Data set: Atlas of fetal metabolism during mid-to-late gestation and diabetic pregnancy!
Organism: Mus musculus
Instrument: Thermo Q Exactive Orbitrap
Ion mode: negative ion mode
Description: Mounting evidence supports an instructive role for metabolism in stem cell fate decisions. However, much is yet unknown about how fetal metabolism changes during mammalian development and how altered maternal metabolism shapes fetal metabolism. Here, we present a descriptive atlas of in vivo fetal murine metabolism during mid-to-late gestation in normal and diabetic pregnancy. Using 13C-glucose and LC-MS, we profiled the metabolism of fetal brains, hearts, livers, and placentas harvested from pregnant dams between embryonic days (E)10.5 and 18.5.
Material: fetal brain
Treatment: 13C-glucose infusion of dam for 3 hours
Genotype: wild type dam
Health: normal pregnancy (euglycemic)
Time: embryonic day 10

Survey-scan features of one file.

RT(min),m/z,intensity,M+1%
10.03,294.9052,2.8e4,-
10.03,428.0153,2.7e4,-
10.03,256.9094,2.5e4,-
10.03,175.9454,2.4e4,-
10.03,358.8685,2.1e4,-
10.03,356.8974,2.0e4,-
10.03,456.8464,2.0e4,-
10.03,352.8512,1.9e4,-
10.03,335.1007,1.9e4,-
10.03,350.9002,1.8e4,-
10.03,200.9425,1.8e4,-
10.03,280.9092,1.8e4,-
10.03,281.0698,1.7e4,-
10.03,396.8534,1.6e4,-
10.03,210.9909,1.6e4,-
10.03,525.9926,1.6e4,-
10.03,316.8875,1.5e4,-
10.03,252.0385,1.3e4,-
10.03,380.8682,1.1e4,-
10.09,252.9237,1.8e5,-
10.09,338.0657,1.0e5,-
10.09,168.9802,9.1e4,-
10.09,234.9130,6.8e4,-
10.09,330.9010,5.8e4,-
10.09,307.1506,5.1e4,-
10.09,289.0673,4.4e4,-
10.09,312.8904,3.8e4,-
10.09,348.9116,3.7e4,-
10.09,196.9281,3.7e4,-
10.09,195.0070,2.8e4,-
10.09,259.0127,1.9e4,-
10.09,270.9341,1.8e4,-
10.09,253.9232,1.6e4,-
10.09,476.8199,1.4e4,-
10.09,236.8732,1.4e4,-
10.09,352.8610,1.4e4,-
10.09,172.0241,1.3e4,-
10.09,410.8797,1.2e4,-
10.09,167.9432,1.1e4,-
10.09,309.0605,1.1e4,-
10.15,194.9049,7.4e4,-
10.15,744.0826,7.3e4,27
10.15,371.5374,4.8e4,-
10.15,390.9806,2.4e4,-
10.15,274.8719,2.1e4,-
10.15,195.0501,2.0e4,-
10.15,134.9242,1.9e4,-
10.15,272.8828,1.5e4,-
10.15,281.2482,1.1e4,-
10.20,165.0393,1.4e5,-
10.20,535.0831,1.1e5,36
10.20,236.0228,9.9e4,-
10.20,182.8968,9.6e4,-
10.20,313.0034,6.4e4,-
10.20,96.9788,5.2e4,-
10.20,905.0710,1.3e4,-
10.20,154.0133,1.1e4,-
10.26,633.1260,2.7e5,23
10.26,731.1025,1.5e5,27
10.26,156.0038,9.0e4,-
10.26,182.9548,7.0e4,-
10.26,829.0781,6.6e4,36
10.26,807.0974,5.3e4,-
10.26,306.0665,4.3e4,-
10.26,340.9297,4.2e4,-
10.26,655.1088,4.1e4,-
10.26,753.0844,4.0e4,-
10.26,667.0633,3.8e4,41
10.26,254.9811,3.7e4,-
10.26,649.0949,3.2e4,-
10.26,112.0139,3.2e4,-
10.26,184.9322,3.1e4,-
10.26,747.0697,2.8e4,-
10.26,374.9507,2.3e4,-
10.26,851.0603,2.1e4,-
10.26,769.0517,1.8e4,-
10.26,78.7925,1.6e4,-
10.26,927.0534,1.5e4,-
10.32,288.9492,2.4e5,-
10.32,210.9714,2.3e5,-
10.32,262.9528,1.6e5,-
10.32,228.9204,1.4e5,-
10.32,200.9644,9.1e4,-
10.32,209.9750,6.9e4,-
10.32,270.9388,6.8e4,-
10.32,182.9564,6.7e4,-
10.32,588.0736,6.5e4,30
10.32,208.9458,6.2e4,-
10.32,610.1117,4.8e4,-
10.32,306.9233,2.4e4,-
10.32,246.9311,2.0e4,-
10.32,132.9937,1.8e4,-
10.32,298.9624,1.7e4,-
10.32,264.9503,1.6e4,-
10.32,198.0145,1.5e4,-
10.32,181.0247,1.4e4,-
10.32,261.1492,1.1e4,-
10.32,105.0180,1.1e4,-
10.37,169.9840,1.9e5,-
10.37,204.9979,7.1e4,-
10.37,287.9529,6.6e4,-
10.37,366.9261,5.8e4,-
10.37,88.9955,5.3e4,-
10.37,246.0614,5.0e4,-
10.37,110.9686,4.9e4,-
10.37,201.0395,2.8e4,-
10.37,244.9518,2.7e4,-
10.37,289.9485,2.1e4,-
10.37,184.9531,1.9e4,-
10.37,554.1220,1.8e4,-
10.37,465.9812,1.6e4,-
10.37,85.0030,1.3e4,-
10.43,182.9339,8.6e4,-
10.43,261.0723,7.9e4,-
10.43,208.9367,6.6e4,-
10.43,96.9470,5.2e4,-
10.43,88.9772,3.7e4,-
10.43,184.9885,2.9e4,-
10.43,203.0551,1.8e4,-
10.43,198.0035,1.8e4,-
10.43,170.9922,1.5e4,-
10.49,267.9522,1.6e5,-
10.49,314.8953,1.0e5,-
10.49,247.0566,7.8e4,-
10.49,218.9043,5.0e4,-
10.49,344.0286,5.0e4,-
10.49,176.9256,4.6e4,-
10.49,79.9555,3.2e4,-
10.49,304.9818,2.8e4,-
10.49,282.9527,2.6e4,-
10.49,99.0074,2.0e4,-
10.49,292.9137,1.8e4,-
10.49,404.0426,1.8e4,-
10.49,395.0867,1.6e4,-
10.49,412.8609,1.5e4,-
10.49,236.8925,1.5e4,-
10.49,180.9802,1.3e4,-
10.54,118.9407,2.5e5,-
10.54,216.9180,2.2e5,-
10.54,254.9032,2.0e5,-
10.54,196.9308,1.9e5,-
10.54,195.9259,1.6e5,-
10.54,308.0474,8.6e4,-
10.54,183.0275,8.3e4,-
10.54,232.8829,6.6e4,-
10.54,97.9581,6.3e4,-
10.54,176.9159,6.2e4,-
10.54,336.8673,5.5e4,-
10.54,158.9333,5.0e4,-
10.54,306.9972,4.6e4,-
10.54,336.8573,4.5e4,-
10.54,152.9163,4.1e4,-
10.54,314.8854,4.0e4,-
10.54,175.9360,3.6e4,-
10.54,238.8902,3.0e4,-
10.54,350.8896,2.7e4,-
10.54,134.9146,2.4e4,-
10.54,136.9387,2.3e4,-
10.54,330.8506,2.2e4,-
10.54,218.9434,2.1e4,-
10.54,296.9212,2.1e4,-
10.54,434.8435,1.9e4,-
10.54,218.9130,1.8e4,-
10.54,256.8993,1.8e4,-
10.54,294.8954,1.7e4,-
10.54,136.9513,1.6e4,-
10.54,182.9990,1.5e4,-
10.54,352.8417,1.5e4,-
10.54,330.8604,1.3e4,-
10.61,485.9702,2.2e5,-
10.61,272.9139,1.7e5,-
10.61,251.9612,1.2e5,50
10.61,96.9696,8.4e4,-
10.61,288.9867,8.2e4,-
10.61,94.9916,6.5e4,-
10.61,402.9942,5.6e4,-
10.61,238.9004,4.8e4,-
10.61,336.8770,4.0e4,-
10.61,253.4665,3.9e4,38
10.61,509.9453,3.7e4,42
10.61,602.9161,3.2e4,-
10.61,332.8803,2.5e4,-
10.61,184.9519,2.1e4,-
10.61,96.9631,2.0e4,-
10.61,374.8984,1.9e4,-
10.61,624.8874,1.8e4,-
10.61,192.9091,1.6e4,-
10.61,158.9238,1.3e4,-
10.61,260.8824,1.3e4,-
10.61,128.0704,1.2e4,-
10.61,224.9056,1.2e4,-
10.61,137.0232,1.2e4,-
10.66,176.0182,2.4e5,-
10.66,504.9290,2.1e5,41
10.66,487.9769,1.6e5,35
10.66,131.0247,1.4e5,-
10.66,486.9736,1.3e5,-
10.66,252.9142,1.2e5,-
10.66,177.0216,1.1e5,-
10.66,85.0281,1.0e5,-
10.66,442.0161,9.1e4,28
10.66,132.0281,5.6e4,-
10.66,507.9381,4.8e4,-
10.66,271.9245,4.1e4,-
10.66,290.9672,4.1e4,-
10.66,252.9649,3.3e4,-
10.66,178.0250,3.2e4,-
10.66,580.9334,2.8e4,-
10.66,508.9420,2.6e4,-
10.66,526.9095,2.2e4,-
10.66,254.9905,2.2e4,-
10.66,254.4697,2.1e4,-
10.66,166.9973,1.8e4,-
10.66,445.0260,1.6e4,-
10.66,520.9055,1.6e4,-
10.66,405.0005,1.6e4,-
10.66,374.8621,1.5e4,-
10.66,253.9138,1.5e4,-
10.66,158.0083,1.3e4,-
10.66,323.0281,1.1e4,-
10.72,111.0074,1.8e5,-
10.72,348.9019,1.4e5,18
10.72,112.0107,6.6e4,-
10.72,360.0236,6.0e4,-
10.72,272.9217,5.1e4,-
10.72,86.0314,3.8e4,-
10.72,111.0186,3.0e4,-
10.72,172.9839,3.0e4,-
10.72,300.9503,2.8e4,-
10.72,113.0141,2.6e4,-
10.72,330.8914,2.6e4,-
10.72,173.0689,1.8e4,-
10.72,426.8785,1.5e4,-
10.72,86.0234,1.4e4,-
10.72,197.0083,1.3e4,-
10.78,189.0395,5.0e4,-
10.78,187.0236,3.2e4,-
10.78,366.0255,1.8e4,-
10.83,254.9127,1.5e5,-
10.83,209.0083,1.5e5,-
10.83,262.0564,1.2e5,12
10.83,136.0140,4.4e4,-
10.83,155.0085,3.0e4,-
10.83,191.0473,2.4e4,-
10.83,175.9455,2.0e4,-
10.83,219.0503,1.9e4,-
10.83,604.0687,1.3e4,-
10.83,390.9807,1.1e4,-
10.89,338.9880,9.0e4,31
10.89,182.8989,6.8e4,-
10.89,341.9981,4.5e4,24
10.89,345.0082,3.9e4,-
10.89,157.0131,3.2e4,-
10.89,189.1236,3.0e4,-
10.89,167.9431,1.7e4,-
10.89,335.1009,1.2e4,-
10.89,237.0909,1.1e4,-
10.95,481.9763,2.1e5,18
10.95,252.9238,1.9e5,-
10.95,182.9877,7.7e4,-
10.95,205.0344,7.6e4,-
10.95,330.9011,7.3e4,15
10.95,234.9131,7.2e4,-
10.95,251.4692,6.5e4,26
10.95,312.8907,5.4e4,-
10.95,348.9115,4.6e4,-
10.95,336.8869,3.7e4,-
10.95,244.0457,2.6e4,-
10.95,270.9342,2.5e4,-
10.95,354.0429,2.2e4,-
10.95,94.9692,2.1e4,-
10.95,253.9232,2.1e4,-
10.95,428.0159,2.0e4,-
10.95,195.9914,1.9e4,-
10.95,406.0338,1.6e4,-
10.95,426.8887,1.5e4,-
10.95,96.9650,1.5e4,-
10.95,205.0500,1.3e4,-
10.95,264.9748,1.3e4,-
10.95,360.9702,1.3e4,-
10.95,260.4746,1.3e4,-
10.95,364.9835,1.2e4,-
10.95,408.8781,1.2e4,-
11.01,131.0813,2.2e5,7
11.01,402.0550,1.3e5,13
11.01,183.0034,9.9e4,-
11.01,139.0136,8.2e4,-
11.01,251.0409,5.4e4,-
11.01,305.0475,4.3e4,-
11.01,503.9432,3.3e4,-
11.01,276.8947,3.1e4,-
11.01,184.9335,2.9e4,-
11.01,154.9642,2.4e4,-
11.01,184.0603,1.9e4,-
11.01,484.9861,1.8e4,47
11.01,273.0231,1.6e4,-
11.01,370.9994,1.5e4,-
11.01,251.0283,1.5e4,-
11.01,579.9533,1.5e4,-
11.01,227.0700,1.5e4,-
11.01,486.9930,1.4e4,-
11.01,217.0347,1.4e4,-
11.01,229.0589,1.4e4,-
11.01,300.4576,1.4e4,-
11.01,171.0755,1.4e4,-
11.01,267.0060,1.3e4,-
11.01,410.8794,1.2e4,-
11.07,286.0677,8.5e4,-
11.07,139.9977,3.6e4,-
11.07,326.0599,3.5e4,-
11.07,424.0371,1.9e4,-
11.07,189.0721,1.7e4,-
11.07,503.9595,1.6e4,-
11.07,203.0186,1.4e4,-
11.12,194.0289,2.3e5,-
11.12,195.0323,1.1e5,21
11.12,196.9280,5.2e4,-
11.12,372.9700,2.1e4,-
11.12,293.9968,1.8e4,-
11.12,232.9019,1.7e4,-
11.18,161.0080,2.0e5,6
11.18,158.9429,1.2e5,-
11.18,294.9929,7.0e4,24
11.18,422.0869,6.6e4,-
11.18,182.9556,6.5e4,-
11.18,190.9490,2.3e4,-
11.18,191.0096,2.2e4,-
11.18,307.9948,1.6e4,-
11.18,166.9644,1.5e4,-
11.24,370.0197,3.1e4,-
11.24,187.1193,1.9e4,-
11.24,294.8675,1.3e4,-
11.24,338.8692,1.2e4,-
11.30,198.0146,4.1e4,-
11.30,286.0128,3.9e4,-
11.30,116.9816,3.7e4,-
11.30,260.8919,3.7e4,-
11.30,248.0231,3.6e4,25
11.30,126.0296,2.1e4,-
11.30,140.0704,2.0e4,-
11.30,274.9060,1.6e4,-
11.30,189.0033,1.4e4,-
11.36,136.9483,6.6e4,14
11.36,411.0891,4.1e4,-
11.36,159.1127,3.9e4,-
11.36,214.9387,2.6e4,-
11.36,258.8913,2.6e4,-
11.36,279.0723,2.4e4,-
11.36,139.0058,2.1e4,-
11.36,182.9979,2.1e4,-
11.36,290.0289,1.4e4,-
11.36,330.0389,1.3e4,-
11.36,310.9016,1.2e4,-
11.36,312.0107,1.1e4,-
11.42,236.9208,2.3e4,-
11.42,325.1837,2.2e4,-
11.42,216.9149,1.8e4,-
11.42,386.0333,1.8e4,-
11.42,268.0709,1.5e4,-
11.42,302.0511,1.4e4,-
11.42,314.8477,1.3e4,-
11.42,280.8728,1.2e4,-
11.42,300.8843,1.2e4,-
11.42,210.9168,1.1e4,-
11.47,240.8702,2.0e5,-
11.47,238.8695,1.2e5,-
11.47,237.8706,1.2e5,-
11.47,234.8715,1.2e5,-
11.47,242.8723,7.8e4,-
11.47,239.8708,7.6e4,-
11.47,236.8696,6.7e4,-
11.47,197.0083,3.1e4,-
11.47,156.8936,2.8e4,-
11.47,318.8475,2.6e4,-
11.47,316.8470,2.2e4,-
11.47,161.8928,2.0e4,-
11.47,158.8919,1.9e4,-
11.47,317.8477,1.3e4,-
11.47,258.9027,1.1e4,-
11.54,173.0081,2.6e5,-
11.54,579.0260,2.3e5,40
11.54,585.0461,8.9e4,27
11.54,582.0359,5.9e4,60
11.54,162.8922,4.5e4,-
11.54,584.0426,3.7e4,-
11.54,160.8914,3.5e4,-
11.54,601.0089,3.3e4,-
11.54,159.8927,2.8e4,-
11.54,127.0136,2.6e4,-
11.54,174.9169,2.5e4,-
11.54,164.8943,2.1e4,-
11.54,315.8479,1.9e4,-
11.54,225.0034,1.5e4,-
11.54,218.0299,1.5e4,-
11.54,289.0096,1.5e4,-
11.54,113.0230,1.3e4,-
11.54,402.9946,1.1e4,-
11.59,78.9577,1.3e5,-
11.59,182.8960,8.1e4,-
11.59,192.9186,6.1e4,-
